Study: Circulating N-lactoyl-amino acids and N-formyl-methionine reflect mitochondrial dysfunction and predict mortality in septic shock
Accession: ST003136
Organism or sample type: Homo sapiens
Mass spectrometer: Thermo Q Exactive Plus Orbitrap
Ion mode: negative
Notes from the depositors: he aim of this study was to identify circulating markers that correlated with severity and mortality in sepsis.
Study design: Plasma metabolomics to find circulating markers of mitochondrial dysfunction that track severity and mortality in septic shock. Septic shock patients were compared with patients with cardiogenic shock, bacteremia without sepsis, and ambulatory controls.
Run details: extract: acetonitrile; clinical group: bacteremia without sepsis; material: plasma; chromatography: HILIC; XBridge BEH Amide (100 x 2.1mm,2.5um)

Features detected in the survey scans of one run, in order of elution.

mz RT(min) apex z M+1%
94.981 4.66 3.2e5 - -
202.109 4.66 2.3e5 - -
511.108 4.66 1.4e5 - -
102.056 4.66 1.2e5 - -
198.114 4.66 1.0e5 - -
282.034 4.66 9.8e4 - -
141.067 4.66 9.4e4 - -
325.077 4.66 7.3e4 - -
145.062 4.66 7.3e4 - -
178.072 4.66 6.6e4 - -
431.985 4.66 6.5e4 - -
529.118 4.66 6.4e4 - -
217.119 4.66 5.3e4 - -
402.113 4.66 5.3e4 - -
76.970 4.66 5.1e4 - -
476.193 4.66 5.0e4 - -
205.052 4.66 4.9e4 - -
372.021 4.66 4.0e4 - -
384.103 4.66 3.7e4 - -
361.007 4.66 3.1e4 - -
213.078 4.66 2.6e4 - -
324.094 4.68 1.4e5 - -
331.071 4.68 1.3e5 - -
213.113 4.68 1.1e5 - -
498.014 4.68 9.4e4 1 21
221.053 4.68 9.1e4 - -
451.987 4.68 7.2e4 - -
516.024 4.68 4.9e4 - -
154.062 4.68 4.5e4 - -
159.066 4.68 3.9e4 - -
196.994 4.68 3.4e4 - -
132.030 4.68 3.1e4 - -
185.093 4.68 2.7e4 - -
473.969 4.68 2.6e4 - -
135.030 4.68 2.5e4 - -
209.057 4.70 2.5e5 - -
209.067 4.70 3.5e4 - -
142.997 4.70 3.3e4 - -
204.014 4.72 5.8e5 - -
142.087 4.72 4.7e5 1 8
599.050 4.72 1.5e5 - -
269.060 4.72 1.5e5 - -
266.014 4.72 1.4e5 - -
245.043 4.72 1.2e5 - -
286.017 4.72 1.1e5 - -
283.078 4.72 1.0e5 - -
244.006 4.72 1.0e5 - -
490.072 4.72 8.9e4 - -
247.041 4.72 5.1e4 - -
621.031 4.72 5.0e4 - -
577.068 4.74 2.7e5 1 24
403.122 4.74 1.4e5 - -
199.098 4.74 1.4e5 - -
336.657 4.74 1.2e5 - -
409.035 4.74 9.3e4 - -
469.056 4.74 8.2e4 - -
226.058 4.74 8.1e4 - -
378.081 4.74 6.3e4 - -
533.078 4.74 6.2e4 - -
205.044 4.74 5.3e4 - -
294.993 4.74 5.3e4 - -
201.113 4.74 3.4e4 - -
473.178 4.74 2.9e4 - -
592.074 4.76 5.4e5 1 19
214.102 4.76 3.4e5 - -
385.088 4.76 3.0e5 - -
262.070 4.76 2.7e5 - -
561.120 4.76 2.4e5 1 20
122.000 4.76 2.4e5 - -
171.041 4.76 2.2e5 - -
468.171 4.76 2.2e5 - -
403.027 4.76 2.1e5 - -
322.065 4.76 1.3e5 - -
327.066 4.76 1.2e5 - -
766.141 4.76 1.1e5 - -
106.044 4.76 8.4e4 - -
163.040 4.76 7.7e4 - -
267.010 4.76 7.7e4 - -
608.049 4.76 7.4e4 - -
202.049 4.76 6.9e4 - -
445.012 4.76 6.4e4 - -
162.023 4.76 6.3e4 - -
673.192 4.76 5.6e4 - -
107.050 4.76 5.1e4 - -
158.989 4.76 3.6e4 - -
365.071 4.78 7.2e5 1 12
366.109 4.78 6.1e5 - -
264.035 4.78 3.9e5 - -
111.031 4.78 3.0e5 - -
112.015 4.78 2.7e5 - -
239.991 4.78 1.8e5 - -
140.023 4.78 1.4e5 - -
339.056 4.78 1.4e5 - -
139.020 4.78 8.5e4 - -
332.079 4.78 7.5e4 - -
544.148 4.78 6.6e4 - -
397.116 4.78 6.5e4 - -
305.039 4.78 6.4e4 - -
181.064 4.78 5.3e4 - -
198.023 4.78 4.0e4 - -
101.025 4.80 7.8e5 - -
129.019 4.80 5.0e5 - -
736.131 4.80 3.1e5 - -
217.083 4.80 2.7e5 - -
360.130 4.80 2.6e5 - -
216.036 4.80 2.3e5 - -
122.000 4.80 2.2e5 - -
242.052 4.80 1.9e5 - -
166.003 4.80 1.5e5 - -
324.073 4.80 1.3e5 - -
114.936 4.80 1.2e5 - -
379.069 4.80 9.6e4 - -
277.074 4.80 7.8e4 - -
281.957 4.80 7.6e4 - -
122.025 4.80 7.1e4 - -
139.032 4.80 7.0e4 - -
307.084 4.80 6.7e4 - -
241.988 4.80 6.6e4 - -
541.265 4.80 5.5e4 - -
346.038 4.80 3.8e4 - -
269.212 4.80 3.2e4 - -
160.911 4.80 3.0e4 - -
71.014 4.82 4.4e5 - -
513.141 4.82 4.0e5 - -
389.084 4.82 3.5e5 - -
880.186 4.82 1.8e5 - -
683.194 4.82 1.7e5 1 32
463.136 4.82 1.5e5 - -
278.981 4.82 1.5e5 - -
547.083 4.82 9.8e4 - -
466.122 4.82 9.2e4 - -
92.975 4.82 7.6e4 - -
443.167 4.82 6.7e4 - -
136.040 4.82 6.4e4 - -
158.939 4.82 6.4e4 - -
481.175 4.82 6.1e4 - -
166.013 4.82 5.5e4 - -
138.020 4.82 4.8e4 - -
529.144 4.82 4.8e4 - -
181.000 4.82 4.6e4 - -
171.066 4.82 4.2e4 - -
148.033 4.82 3.9e4 - -
135.045 4.82 3.2e4 - -
207.051 4.82 2.9e4 - -
348.070 4.84 8.5e5 1 15
471.126 4.84 4.0e5 1 22
691.139 4.84 2.4e5 1 34
72.577 4.84 1.3e5 - -
384.047 4.84 7.6e4 - -
536.162 4.84 4.6e4 - -
115.004 4.84 4.5e4 - -
110.036 4.84 4.0e4 - -
198.992 4.84 3.9e4 - -
125.024 4.84 3.8e4 - -
191.020 4.86 7.7e5 1 8
426.014 4.86 7.5e5 1 28
134.028 4.86 3.3e5 - -
175.025 4.86 3.2e5 - -
410.050 4.86 3.0e5 - -
362.065 4.86 2.7e5 - -
117.069 4.86 2.2e5 - -
296.135 4.86 2.2e5 - -
490.120 4.86 2.0e5 - -
200.986 4.86 1.9e5 - -
518.115 4.86 1.4e5 - -
504.136 4.86 1.4e5 - -
408.091 4.86 1.2e5 - -
81.524 4.86 1.1e5 - -
200.969 4.86 1.0e5 - -
128.028 4.86 9.4e4 - -
112.937 4.86 9.0e4 - -
661.170 4.86 8.8e4 - -
364.044 4.86 7.4e4 - -
136.007 4.86 7.2e4 - -
427.116 4.86 6.9e4 - -
181.952 4.86 6.2e4 - -
424.019 4.86 6.0e4 - -
144.038 4.86 2.7e4 - -
215.015 4.86 2.7e4 - -
82.954 4.88 8.0e5 - -
129.019 4.88 5.4e5 1 6
455.131 4.88 4.4e5 - -
483.148 4.88 4.0e5 1 22
198.075 4.88 2.4e5 - -
822.162 4.88 1.7e5 - -
194.906 4.88 1.7e5 - -
271.155 4.88 1.4e5 - -
489.059 4.88 1.2e5 - -
343.995 4.88 8.3e4 - -
102.064 4.88 8.2e4 - -
364.062 4.88 8.0e4 - -
280.084 4.88 6.7e4 - -
390.088 4.88 6.6e4 - -
547.178 4.88 6.2e4 - -
672.306 4.88 4.8e4 - -
188.093 4.88 4.4e4 - -
136.991 4.88 3.7e4 - -
227.961 4.90 4.6e5 - -
223.098 4.90 3.5e5 - -
295.119 4.90 2.3e5 - -
